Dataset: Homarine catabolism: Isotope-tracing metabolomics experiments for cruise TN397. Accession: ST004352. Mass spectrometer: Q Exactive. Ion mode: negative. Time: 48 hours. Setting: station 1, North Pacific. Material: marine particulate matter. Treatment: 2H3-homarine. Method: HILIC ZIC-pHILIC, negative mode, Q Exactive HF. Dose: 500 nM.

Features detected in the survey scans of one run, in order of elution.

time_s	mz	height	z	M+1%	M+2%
953	208.9496	3.7e4	-	-	-
954	237.8709	4.1e4	-	-	-
954	68.0242	3.7e4	-	-	-
954	214.0783	4.5e4	-	-	-
954	85.0395	3.5e4	-	-	-
955	61.9981	1.1e5	-	-	-
955	179.0568	4.8e4	-	-	-
955	115.0291	4.5e4	-	-	-
955	85.0031	3.5e4	-	-	-
957	94.9919	4.0e4	-	-	-
958	99.9246	3.7e4	-	-	-
960	61.0010	4.2e5	-	-	-
960	61.0268	6.4e4	-	-	-
960	146.0543	5.1e4	-	-	-
961	140.9646	8.7e4	-	-	-
963	141.0296	3.9e4	-	-	-
964	150.9586	4.4e4	-	-	-
965	61.0362	9.7e4	-	-	-
965	125.0710	3.9e4	-	-	-
967	93.0002	5.4e4	-	-	-
967	118.9258	3.8e4	-	-	-
968	61.0046	7.4e4	-	-	-
968	193.0726	4.4e4	-	-	-
968	124.0506	3.0e5	-	-	-
968	164.0457	8.1e4	-	-	-
968	119.0604	7.6e4	-	-	-
968	191.0932	5.5e4	-	-	-
968	188.0573	5.3e4	-	-	-
968	97.0032	4.3e4	-	-	-
968	203.0933	4.1e4	-	-	-
969	189.0776	1.4e5	-	-	-
969	201.0778	5.9e4	-	-	-
969	158.0157	3.7e4	-	-	-
969	126.0298	3.6e4	-	-	-
970	61.0017	2.5e5	-	-	-
971	61.0270	8.4e4	-	-	-
972	84.0272	5.3e4	-	-	-
973	214.0805	8.0e4	-	-	-
973	84.0443	3.7e4	-	-	-
973	122.0713	3.4e4	-	-	-
974	66.0085	4.6e5	-	-	-
974	61.0006	4.5e5	-	-	-
974	111.0189	1.7e5	-	-	-
974	84.0191	1.6e5	-	-	-
974	202.0731	1.1e5	-	-	-
974	108.0556	1.0e5	-	-	-
974	135.0666	8.6e4	-	-	-
974	174.0778	5.7e4	-	-	-
974	112.0141	5.4e4	-	-	-
974	237.1240	4.4e4	-	-	-
974	228.0888	4.4e4	-	-	-
974	115.0138	4.1e4	-	-	-
974	123.0301	3.7e4	-	-	-
974	205.0727	3.6e4	-	-	-
974	96.0443	3.5e4	-	-	-
975	122.0349	4.4e5	-	-	-
975	131.0353	4.0e5	-	-	-
975	136.9391	3.9e5	-	-	-
975	98.9547	3.8e5	-	-	-
975	134.8937	3.5e5	-	-	-
975	80.9156	3.0e5	-	-	-
975	78.9177	2.0e5	-	-	-
975	152.9167	1.3e5	-	-	-
975	136.8907	1.1e5	-	-	-
975	97.9583	8.1e4	-	-	-
975	160.0620	7.9e4	-	-	-
975	118.9410	6.9e4	-	-	-
975	174.0665	5.8e4	-	-	-
975	138.9367	5.2e4	-	-	-
975	115.0291	4.8e4	-	-	-
975	80.0106	4.6e4	-	-	-
975	196.0623	3.9e4	-	-	-
975	199.0619	3.7e4	-	-	-
976	100.9845	9.8e4	-	-	-
976	169.0512	5.2e4	-	-	-
976	151.0504	4.8e4	-	-	-
976	158.0715	3.9e4	-	-	-
977	185.0825	6.4e4	-	-	-
977	154.0613	5.1e4	-	-	-
977	162.0777	5.0e4	-	-	-
977	200.0937	4.9e4	-	-	-
977	176.0823	4.0e4	-	-	-
978	61.0361	1.0e5	-	-	-
980	76.9868	2.8e5	-	-	-
981	210.0781	5.7e4	-	-	-
981	178.0615	5.6e4	-	-	-
981	142.0401	5.3e4	-	-	-
981	146.0543	5.3e4	-	-	-
981	204.0885	5.0e4	-	-	-
981	117.0447	4.7e4	-	-	-
985	61.0273	8.4e4	-	-	-
986	61.0018	9.6e4	-	-	-
986	207.9529	3.5e4	-	-	-
987	117.0910	6.5e4	-	-	-
988	228.0888	5.6e4	-	-	-
989	159.0302	4.5e4	-	-	-
989	179.0569	4.2e4	-	-	-
989	143.0353	3.8e4	-	-	-
990	134.8936	2.7e5	-	-	-
990	147.0303	5.9e4	-	-	-
992	208.9495	5.0e4	-	-	-
993	214.0806	7.1e4	-	-	-
994	136.9390	9.1e4	-	-	-
994	183.0670	4.5e4	-	-	-
995	82.0399	3.7e5	-	-	-
998	99.0076	3.7e4	-	-	-
998	112.0141	3.7e4	-	-	-
998	162.0777	3.6e4	-	-	-
999	107.0356	3.9e5	-	-	-
1000	134.9809	1.7e5	-	-	-
1000	228.0697	4.5e4	-	-	-
1001	215.0095	4.6e4	-	-	-
1002	61.0359	9.8e4	-	-	-
1002	117.0447	3.8e4	-	-	-
1003	112.0393	5.9e4	-	-	-
1003	210.0781	3.8e4	-	-	-
1004	82.0399	4.0e5	-	-	-
1004	122.0349	4.0e5	-	-	-
1004	183.0670	6.2e4	-	-	-
1004	147.0303	4.9e4	-	-	-
1004	158.0715	4.9e4	-	-	-
1004	126.0299	4.3e4	-	-	-
1004	205.0727	3.7e4	-	-	-
1004	115.0502	3.7e4	-	-	-
1005	95.0603	5.5e4	-	-	-
1005	115.0138	4.4e4	-	-	-
1005	115.0026	3.7e4	-	-	-
1006	158.9926	3.5e4	-	-	-
1007	61.0020	2.0e5	-	-	-
1009	164.0821	4.9e4	-	-	-
1009	109.9409	3.8e4	-	-	-
1010	200.0937	4.7e4	-	-	-
1012	143.0705	3.7e4	-	-	-
1012	83.9930	3.5e4	-	-	-
1013	82.0399	3.7e5	-	-	-
1013	116.0342	4.7e4	-	-	-
1016	80.0106	4.3e4	-	-	-
1016	143.0354	3.9e4	-	-	-
1016	155.0355	3.6e4	-	-	-
1017	61.0274	6.1e4	-	-	-
1017	61.0102	4.3e4	-	-	-
1017	222.9295	3.7e4	-	-	-
1018	102.0549	5.4e4	-	-	-
1019	135.9441	1.9e5	-	-	-
1019	141.0295	4.5e4	-	-	-
1019	237.1240	3.9e4	-	-	-
1019	176.0822	3.6e4	-	-	-
1020	136.8907	4.4e4	-	-	-
1020	195.9055	4.4e4	-	-	-
1021	93.0195	7.6e4	-	-	-
1021	99.9246	7.0e4	-	-	-
1021	93.0447	4.9e4	-	-	-
1021	96.0192	4.3e4	-	-	-
1022	196.0624	5.3e4	-	-	-
1022	146.0544	5.3e4	-	-	-
1022	132.0193	5.2e4	-	-	-
1022	158.0351	5.1e4	-	-	-
1022	211.9119	4.7e4	-	-	-
1022	119.0353	4.3e4	-	-	-
1022	128.0091	3.7e4	-	-	-
1022	158.0544	3.5e4	-	-	-
1023	117.9276	2.2e5	-	-	-
1023	210.0591	1.5e5	-	-	-
1023	61.0269	1.0e5	-	-	-
1023	118.9258	7.3e4	-	-	-
1023	162.0777	4.7e4	-	-	-
1023	83.9930	4.0e4	-	-	-
1023	194.9054	2.1e5	-	-	-
1023	215.0739	1.4e5	-	-	-
1023	114.9329	9.1e4	-	-	-
1023	188.0573	5.6e4	-	-	-
1023	137.0539	3.8e4	-	-	-
1024	122.0348	3.5e5	-	-	-
1024	112.9982	1.7e5	-	-	-
1024	193.0726	6.3e4	-	-	-
1024	185.0826	6.2e4	-	-	-
1024	174.0666	6.1e4	-	-	-
1024	142.0401	5.5e4	-	-	-
1024	151.0504	4.9e4	-	-	-
1025	226.8954	4.1e4	-	-	-
1026	203.0932	4.9e4	-	-	-
1026	228.0887	4.1e4	-	-	-
1027	149.9618	5.5e4	-	-	-
1028	214.0805	1.3e5	-	-	-
1028	211.9118	3.6e4	-	-	-
1028	117.0910	3.5e4	-	-	-
1029	122.0348	3.7e5	-	-	-
1029	61.0430	5.1e4	-	-	-
1029	147.0303	4.8e4	-	-	-
1029	141.0296	4.5e4	-	-	-
1029	148.0621	3.5e4	-	-	-
1030	82.0399	4.4e5	-	-	-
1030	209.0087	4.0e5	1	12	-
1030	65.9974	1.6e5	-	-	-
1030	61.0360	1.0e5	-	-	-
1030	61.0368	8.4e4	-	-	-
1030	128.0091	4.5e4	-	-	-
1030	94.0399	4.3e4	-	-	-
1030	113.0233	3.9e4	-	-	-
1030	124.0697	3.8e4	-	-	-
